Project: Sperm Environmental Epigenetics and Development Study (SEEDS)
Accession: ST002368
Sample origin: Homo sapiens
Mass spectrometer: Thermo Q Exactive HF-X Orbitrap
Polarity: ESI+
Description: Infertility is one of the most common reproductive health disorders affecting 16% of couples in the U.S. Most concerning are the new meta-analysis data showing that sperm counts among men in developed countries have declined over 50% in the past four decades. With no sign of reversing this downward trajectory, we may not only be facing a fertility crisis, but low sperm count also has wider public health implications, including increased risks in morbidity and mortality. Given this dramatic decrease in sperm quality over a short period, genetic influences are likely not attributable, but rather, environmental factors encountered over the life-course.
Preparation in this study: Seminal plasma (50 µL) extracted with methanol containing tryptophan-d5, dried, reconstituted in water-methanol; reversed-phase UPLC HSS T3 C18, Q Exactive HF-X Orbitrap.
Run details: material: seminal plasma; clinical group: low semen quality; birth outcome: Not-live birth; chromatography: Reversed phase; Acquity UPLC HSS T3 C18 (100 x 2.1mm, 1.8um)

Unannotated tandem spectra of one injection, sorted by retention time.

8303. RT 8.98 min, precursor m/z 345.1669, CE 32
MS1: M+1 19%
345.1671 999
327.1563 77

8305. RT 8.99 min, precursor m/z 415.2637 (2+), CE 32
379.2437 999
461.3022 727
297.1863 492
356.2405 413
370.2370 407
84.0809 392
379.7449 387
388.2479 360
365.2443 257
347.2334 256
397.2770 188
332.2247 171
325.1978 171
388.7502 165
279.1746 159
356.7437 157
81.0699 154
370.7453 153
443.2964 133
361.2325 129
93.0695 126
67.0543 125
338.2296 124
316.1986 114
69.0701 113
213.1287 113
195.1188 113
462.3100 112

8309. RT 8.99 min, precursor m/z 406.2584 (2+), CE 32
379.2429 999
388.1488 818
461.2946 635
356.2399 570
84.0810 416
388.2516 363
379.7418 335
297.1847 323
370.2407 309
388.7507 294
347.2341 290
415.2934 289
81.0700 233
374.2062 226
443.2955 213
279.1753 196
347.7350 194
370.1401 177
389.1549 168
356.7440 160
365.2469 148
302.1944 145
397.2680 145
213.1297 141
315.1999 137
416.2825 134
93.0695 132
69.0698 126

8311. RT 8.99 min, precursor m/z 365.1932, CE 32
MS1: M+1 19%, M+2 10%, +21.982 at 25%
365.1942 999
336.9291 26
218.8666 21
84.0811 18
118.0860 15
347.1867 13
110.0695 11
236.1650 11

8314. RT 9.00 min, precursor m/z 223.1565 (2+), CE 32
225.0431 999
191.1045 352
227.0219 95
207.0322 81
209.0114 31
226.0445 27
181.1005 22
167.0863 14

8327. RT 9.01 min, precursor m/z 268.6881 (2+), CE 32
236.6804 999
268.6881 432
259.6831 426
237.1824 284
201.1625 190
223.1474 166
84.0808 151
245.6861 146
287.1613 138
260.1834 125
401.3167 111
227.6775 100
81.0336 95
181.1009 93
241.1604 81
251.1357 80
167.0859 73
169.0988 69
143.0842 66
117.0688 65
131.0842 65
429.3013 61
95.0846 61
318.2355 60
129.0692 58
81.0690 56
155.0837 56
246.1847 55

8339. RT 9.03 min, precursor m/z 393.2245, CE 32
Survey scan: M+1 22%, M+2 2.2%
393.2245 999
375.2143 169

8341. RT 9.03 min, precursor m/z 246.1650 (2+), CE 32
237.1600 999
237.6610 267
246.1648 262
180.1071 221
228.1539 133
70.0653 95
114.1030 74
71.0856 67
175.1189 65
112.0875 64
195.1318 60
133.0860 53
99.0799 45
183.9108 45
171.1026 44
188.1435 42
132.0790 40
87.0791 32
138.0788 32
180.6095 31
228.6550 30
149.1079 30
213.9585 29
158.1139 29
199.9453 24
223.1620 21
81.0696 21
216.1427 20

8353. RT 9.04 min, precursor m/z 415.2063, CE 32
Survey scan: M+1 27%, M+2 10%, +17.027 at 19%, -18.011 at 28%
415.2067 999
397.1990 23
353.1735 18
84.0801 8
371.1863 7
86.0961 6
81.0695 6

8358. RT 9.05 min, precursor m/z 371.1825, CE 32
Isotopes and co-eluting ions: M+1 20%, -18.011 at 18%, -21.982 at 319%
353.1076 999
84.0805 320
110.0709 301
213.0338 288
351.1004 279
305.0936 266
335.1034 265

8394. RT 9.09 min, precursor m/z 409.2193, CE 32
391.1789 999
347.1520 774
373.1698 321
329.1413 250
355.1566 245
365.1584 103
337.1481 86
339.1458 46
86.0967 45
311.1365 34
251.0916 28
285.1157 26
148.8447 22

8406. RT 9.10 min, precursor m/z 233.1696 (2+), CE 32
224.1646 999
210.1669 350
215.1594 262
224.6661 203
167.1121 109
84.0808 94
210.6685 76
153.1145 74
201.1615 66
215.6608 61
402.2984 59
201.0473 35
202.1694 29
55.0545 26
119.0841 23
187.1274 23
95.0854 22
188.1723 20
118.0757 19
167.6139 18
144.1100 18
201.6628 17
71.0856 17
155.0382 17
99.0803 16
219.0282 16
130.0863 16
96.0807 15

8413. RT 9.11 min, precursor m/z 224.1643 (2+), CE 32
224.1653 999
226.0435 597
215.1594 560
167.1122 252
210.1673 192
84.0807 140
215.6607 131
227.0418 88
201.1623 85
187.1279 74
144.1098 70
153.1146 69
228.0220 60
95.0854 57
167.6136 50
210.6704 49
174.1203 47
149.9610 46
180.1194 44
208.0317 40
402.3035 36
335.2329 31
69.0699 28
119.0841 26
55.0546 23
201.6634 23
373.2540 23
194.1370 23

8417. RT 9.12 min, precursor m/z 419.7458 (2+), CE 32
392.7302 999
383.7271 742
401.7359 652
114.1025 634
411.2594 589
402.2378 502
393.2321 464
95.0855 394
384.2246 386
463.3244 386
445.3147 343
426.2728 331
297.1820 320
81.0693 292
410.7389 290
315.1953 277
374.7160 221
470.2639 195
110.0709 180
213.1263 173
361.7221 157
67.0542 154
279.1773 144
69.0698 136
408.2585 130
185.0962 129
93.0702 128
208.0972 128

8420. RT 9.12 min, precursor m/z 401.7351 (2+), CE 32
426.2751 999
470.2656 507
297.1832 426
110.0715 237
315.1947 217
427.2784 208
408.2613 187
213.1272 176
384.2233 165
383.7238 156
95.0606 137
279.1755 130
202.1305 117
352.7276 112
452.2544 105
69.0699 103
131.0864 102
107.0852 101
188.1185 93
185.0955 92
95.0855 89
169.1024 88
81.0695 88
471.2720 86
361.7289 84
99.0802 83
123.0794 83
117.0703 82

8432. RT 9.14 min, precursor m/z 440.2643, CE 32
422.1990 999
404.1860 158
228.0691 122
215.0608 57
240.0682 47
338.1415 46
93.0700 44
314.1421 40
296.1326 35
254.0847 29
202.0532 29
313.1368 27
241.0762 26
320.1325 26
189.0445 25
111.0809 25
312.1886 25
255.0935 24
214.0516 24
83.0848 22
81.0703 22
109.0653 22
188.0381 21
423.2008 19
326.1423 19
134.0967 19
242.0838 18
252.0682 17

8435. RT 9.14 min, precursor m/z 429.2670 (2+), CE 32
114.1029 999
445.3188 610
411.2612 543
463.3284 505
429.2680 482
420.2647 416
402.2547 330
315.1964 314
297.1839 291
380.2548 196
386.2663 192
213.1279 179
389.2643 169
72.0809 145
420.7620 145
404.2807 143
411.7563 136
402.7545 126
185.0974 114
489.3014 105
446.3124 102
81.0696 101
279.1752 94
507.3153 93
371.2534 91
175.1167 90
70.0650 90
131.0861 88

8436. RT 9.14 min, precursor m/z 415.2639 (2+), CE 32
388.2490 999
461.3037 940
84.0808 919
379.2440 742
356.2423 686
397.2607 578
388.7522 520
297.1859 512
95.0857 456
379.7455 436
347.2363 414
365.2472 401
370.2376 371
279.1761 316
479.3096 312
397.7564 312
365.7505 294
356.7409 266
81.0699 264
462.3073 255
213.1268 249
79.0546 214
332.2247 199
315.1994 199
361.2325 186
406.2561 168
347.7381 167
374.2531 164

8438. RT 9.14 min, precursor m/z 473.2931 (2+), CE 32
429.2816 999
411.2690 625
87.0554 347
455.2783 343
86.0965 310
88.0393 306
358.2061 295
446.2764 249
464.2843 215
84.0810 194
446.7739 160
394.1782 159
110.0712 157
373.1609 125
70.0287 119
340.1942 116
464.7959 113
437.7687 111
428.7640 103
455.7878 100
410.7505 99
81.0701 97
391.1761 92
357.2055 90
437.2703 89
398.7469 86
390.2394 85
389.7392 83

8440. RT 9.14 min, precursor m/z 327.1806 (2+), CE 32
136.0759 999
156.0766 685
110.0714 518
98.9839 355
318.1764 310
299.1978 273
472.2802 268
319.1390 252
119.0498 197
174.9924 181
317.2107 166
123.0420 157
301.1311 144
313.2036 144
147.0459 138
473.3007 107
82.7335 104
70.0058 98
309.1659 95
67.4024 95
63.5515 88
69.3032 87
60.2865 86

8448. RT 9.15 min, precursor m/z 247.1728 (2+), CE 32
238.1677 999
224.1702 328
238.6693 235
229.1624 218
247.1728 184
215.1654 146
167.1178 117
114.1027 96
229.6628 81
224.6723 71
181.1151 67
216.1728 60
70.0653 60
215.6620 59
112.0874 51
175.1183 50
208.1509 45
71.0857 43
132.0790 40
159.1194 37
145.1229 31
388.2848 30
110.0838 30
262.2158 29
99.0800 28
202.1749 26
55.0544 26
167.6194 25

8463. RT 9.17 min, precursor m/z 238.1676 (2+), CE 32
238.1671 999
224.1701 543
229.1626 452
167.1180 260
215.1649 220
224.0650 170
114.1028 163
224.6716 136
70.0654 132
229.6641 122
112.0867 103
181.1141 94
132.0787 83
216.1736 77
175.1178 76
208.1515 72
215.6596 69
55.0546 69
71.0857 69
145.1232 63
99.0806 60
262.2171 57
388.2835 55
458.2985 55
159.1181 52
207.1657 50
415.2943 49
146.0948 44

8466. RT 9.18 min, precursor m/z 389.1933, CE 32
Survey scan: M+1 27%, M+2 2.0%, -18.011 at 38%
389.1938 999
371.1844 37
84.0805 6

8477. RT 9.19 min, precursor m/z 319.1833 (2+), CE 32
301.2170 999
287.1750 777
296.1808 650
107.0493 309
287.6764 286
310.1774 286
145.1014 285
283.2051 284
261.1844 247
131.0859 218
296.6841 216
110.0714 199
159.1172 180
185.1323 163
81.0699 127
173.1328 127
105.0701 123
171.1166 123
310.6814 116
95.0856 115
93.0697 114
133.1012 112
157.1024 105
273.1748 97
85.0652 96
147.1168 92
107.0852 88
119.0854 88

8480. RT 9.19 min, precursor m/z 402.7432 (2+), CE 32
428.2917 999
472.2805 613
297.1866 495
385.1105 468
110.0719 312
315.1941 274
389.1781 216
384.7348 215
371.1780 212
375.7292 205
429.2978 193
426.2785 192
393.7338 190
160.0613 182
402.7395 175
473.2861 163
410.2796 162
95.0858 146
213.1284 146
454.2642 145
131.0863 136
105.0699 132
93.0704 122
298.1890 116
95.0607 116
316.2024 113
143.0857 110
384.1129 108

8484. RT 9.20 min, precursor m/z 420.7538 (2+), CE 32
393.7362 999
402.7439 913
114.1027 888
412.2608 835
384.7332 775
411.7516 647
393.2314 624
402.2375 556
95.0856 522
403.2504 521
447.3324 497
388.1517 449
406.1598 448
384.2253 435
394.2417 382
297.1862 365
411.2534 350
465.3402 344
403.1228 291
385.2343 282
315.2015 260
110.0718 248
81.0704 248
370.7354 242
375.7276 237
361.7279 219
388.2833 201
93.0697 164

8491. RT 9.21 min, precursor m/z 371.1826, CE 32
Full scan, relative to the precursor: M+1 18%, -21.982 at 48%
371.1827 999
371.4006 8

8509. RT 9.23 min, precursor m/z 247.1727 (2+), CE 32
133.1014 999
119.0855 704
237.6613 608
238.1669 457
145.1015 456
105.0699 419
91.0546 355
131.0860 322
229.1510 280
147.1168 249
229.1957 230
95.0852 221
121.1007 218
159.1160 201
93.0694 201
81.0697 193
187.1474 191
69.0696 187
233.0666 186
184.9106 184
107.0852 168
183.1158 160
215.6653 157
135.1161 150
201.1628 145
218.9535 138
224.1670 116
187.1125 112

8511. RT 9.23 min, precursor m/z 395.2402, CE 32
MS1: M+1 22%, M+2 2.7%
395.2405 999
377.2299 141

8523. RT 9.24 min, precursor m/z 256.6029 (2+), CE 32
159.1167 999
145.1012 732
229.0755 698
239.1816 696
157.1015 599
131.0857 513
199.1481 381
243.0504 323
242.9295 311
183.1167 310
171.1168 288
197.1316 275
173.1324 259
187.0877 238
143.0849 212
169.1030 201
178.0844 193
95.0859 190
211.0662 189
155.0863 150
117.0708 144
247.0856 142
129.0702 138
196.9209 134
105.0699 130
81.0700 125
122.0275 121
119.0861 119
